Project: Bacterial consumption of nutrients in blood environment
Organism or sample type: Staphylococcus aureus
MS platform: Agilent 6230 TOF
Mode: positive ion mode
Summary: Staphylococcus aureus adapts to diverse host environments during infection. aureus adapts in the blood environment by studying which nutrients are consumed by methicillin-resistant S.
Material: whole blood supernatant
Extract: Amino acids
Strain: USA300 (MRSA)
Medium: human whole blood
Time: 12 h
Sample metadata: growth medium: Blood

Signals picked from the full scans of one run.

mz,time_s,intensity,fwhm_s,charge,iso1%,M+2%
146.981,74,1.6e4,4,-,-,-
213.154,74,1.3e4,13,-,-,-
426.204,74,1.2e4,15,-,-,-
378.202,75,3.7e4,12,-,-,-
234.084,75,2.5e4,5,-,-,-
215.139,75,2.1e4,4,-,-,-
331.196,75,2.0e4,4,-,-,-
193.095,75,2.0e4,9,-,-,-
350.329,75,1.9e4,33,-,-,-
199.134,75,1.8e4,6,-,-,-
718.352,75,1.8e4,31,-,-,-
318.151,75,1.7e4,8,-,-,-
128.112,75,1.5e4,6,-,-,-
227.173,75,1.5e4,10,-,-,-
726.457,75,1.4e4,10,-,-,-
319.241,75,1.3e4,11,-,-,-
472.152,76,3.4e4,5,-,-,-
249.060,76,2.8e4,9,-,-,-
210.117,76,2.7e4,9,-,-,-
485.259,76,2.0e4,18,-,-,-
793.327,76,1.8e4,24,-,-,-
476.307,76,1.7e4,9,-,-,-
197.118,76,1.7e4,7,-,-,-
379.200,76,1.6e4,6,-,-,-
267.153,76,1.5e4,10,-,-,-
533.273,76,1.5e4,6,-,-,-
668.369,76,1.3e4,33,-,-,-
222.132,76,1.3e4,5,-,-,-
90.087,76,1.2e4,11,-,-,-
149.082,77,3.2e4,12,-,-,-
482.277,77,3.1e4,25,-,-,-
648.287,77,2.6e4,5,-,-,-
597.336,77,2.4e4,7,-,-,-
218.144,77,2.2e4,6,-,-,-
310.190,77,1.8e4,11,-,-,-
176.058,77,1.8e4,9,-,-,-
539.352,77,1.8e4,15,-,-,-
483.270,77,1.4e4,11,-,-,-
412.187,77,1.4e4,7,-,-,-
541.239,77,1.4e4,32,-,-,-
400.323,77,1.2e4,7,-,-,-
475.326,77,1.0e4,4,-,-,-
611.321,78,3.0e4,9,-,-,-
266.131,78,2.6e4,6,-,-,-
99.082,78,2.0e4,13,-,-,-
356.221,78,1.6e4,9,-,-,-
168.124,78,1.3e4,8,-,-,-
660.313,78,1.3e4,16,-,-,-
466.327,79,2.7e4,11,-,-,-
792.342,79,1.8e4,6,-,-,-
443.230,79,1.2e4,7,-,-,-
127.051,80,3.2e4,16,-,-,-
553.373,80,2.8e4,9,-,-,-
152.143,80,2.5e4,16,-,-,-
277.126,80,2.0e4,6,-,-,-
499.209,80,1.9e4,7,-,-,-
175.169,80,1.4e4,16,-,-,-
387.251,80,1.3e4,5,-,-,-
301.180,80,1.3e4,10,-,-,-
128.108,80,1.2e4,14,-,-,-
193.044,80,1.2e4,6,-,-,-
156.138,80,1.2e4,16,-,-,-
483.350,80,1.2e4,11,-,-,-
364.191,81,3.2e4,8,-,-,-
372.182,81,2.3e4,9,-,-,-
559.519,81,2.3e4,19,1,48,-
523.210,81,2.0e4,8,-,-,-
501.222,81,1.9e4,10,-,-,-
406.332,81,1.6e4,17,-,-,-
204.108,81,1.3e4,9,-,-,-
429.217,81,1.2e4,6,-,-,-
251.188,82,3.3e4,6,-,-,-
358.169,82,3.0e4,4,-,-,-
645.324,82,2.6e4,6,-,-,-
303.172,82,2.4e4,9,-,-,-
246.141,82,1.7e4,8,-,-,-
81.988,82,1.6e4,17,-,-,-
140.082,82,1.5e4,7,-,-,-
448.271,82,1.5e4,4,-,-,-
451.196,82,1.4e4,6,-,-,-
661.304,82,1.3e4,6,-,-,-
142.120,82,1.1e4,5,-,-,-
587.549,82,8.1e3,7,-,-,-
879.642,83,3.4e4,6,1,62,-
319.170,83,1.7e4,5,-,-,-
328.187,83,1.6e4,4,-,-,-
713.442,83,1.5e4,4,-,-,-
262.130,83,1.4e4,5,-,-,-
350.165,83,1.3e4,4,-,-,-
192.172,83,7.5e3,4,-,-,-
215.131,84,3.1e4,6,-,-,-
165.145,84,2.5e4,33,-,-,-
71.050,84,2.4e4,37,-,-,-
239.227,84,1.8e4,17,-,-,-
53.003,84,1.7e4,31,-,-,-
193.151,84,1.5e4,15,-,-,-
558.294,84,1.3e4,5,-,-,-
230.118,84,1.3e4,4,-,-,-
336.163,84,1.3e4,5,-,-,-
614.144,84,1.2e4,9,-,-,-
